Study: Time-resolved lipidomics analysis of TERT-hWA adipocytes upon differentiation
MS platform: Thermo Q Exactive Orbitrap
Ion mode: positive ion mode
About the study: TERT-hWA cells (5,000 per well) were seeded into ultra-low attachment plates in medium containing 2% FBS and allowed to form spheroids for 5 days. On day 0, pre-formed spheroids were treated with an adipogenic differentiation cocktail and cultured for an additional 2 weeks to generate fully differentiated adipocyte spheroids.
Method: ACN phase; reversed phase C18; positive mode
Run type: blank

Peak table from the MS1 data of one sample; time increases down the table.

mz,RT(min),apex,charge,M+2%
279.033,33.54,1.5e4,-,-
634.758,33.54,1.3e4,-,-
282.208,33.54,9.7e3,-,-
508.740,33.54,8.7e3,-,-
372.239,33.54,8.4e3,-,-
436.799,33.54,7.3e3,-,-
702.745,33.58,9.0e3,-,-
326.988,33.58,7.4e3,-,-
638.703,33.63,1.3e4,-,-
660.685,33.63,1.2e4,-,-
388.235,33.63,1.0e4,-,-
526.767,33.63,9.3e3,-,-
417.848,33.67,2.1e4,-,-
622.739,33.67,1.4e4,-,-
258.930,33.67,1.3e4,-,-
696.788,33.67,1.2e4,-,-
315.909,33.67,1.1e4,-,-
296.875,33.67,9.9e3,-,-
446.277,33.67,8.7e3,-,-
316.003,33.67,8.0e3,-,-
328.115,33.67,7.9e3,-,-
439.830,33.72,1.4e4,-,-
292.943,33.72,1.4e4,-,-
491.812,33.72,1.3e4,-,-
370.819,33.72,1.1e4,-,-
329.889,33.72,1.1e4,-,-
418.245,33.72,8.1e3,-,-
433.820,33.76,1.3e4,-,-
325.897,33.76,1.1e4,-,-
624.733,33.76,1.0e4,-,-
311.147,33.76,8.9e3,-,-
704.650,33.81,1.1e4,-,-
341.862,33.81,9.9e3,-,-
316.930,33.81,9.2e3,-,-
453.801,33.81,9.1e3,-,-
365.886,33.81,8.7e3,-,-
342.964,33.85,1.3e4,-,-
282.906,33.85,1.3e4,-,-
726.631,33.85,1.2e4,-,-
550.787,33.85,1.1e4,-,-
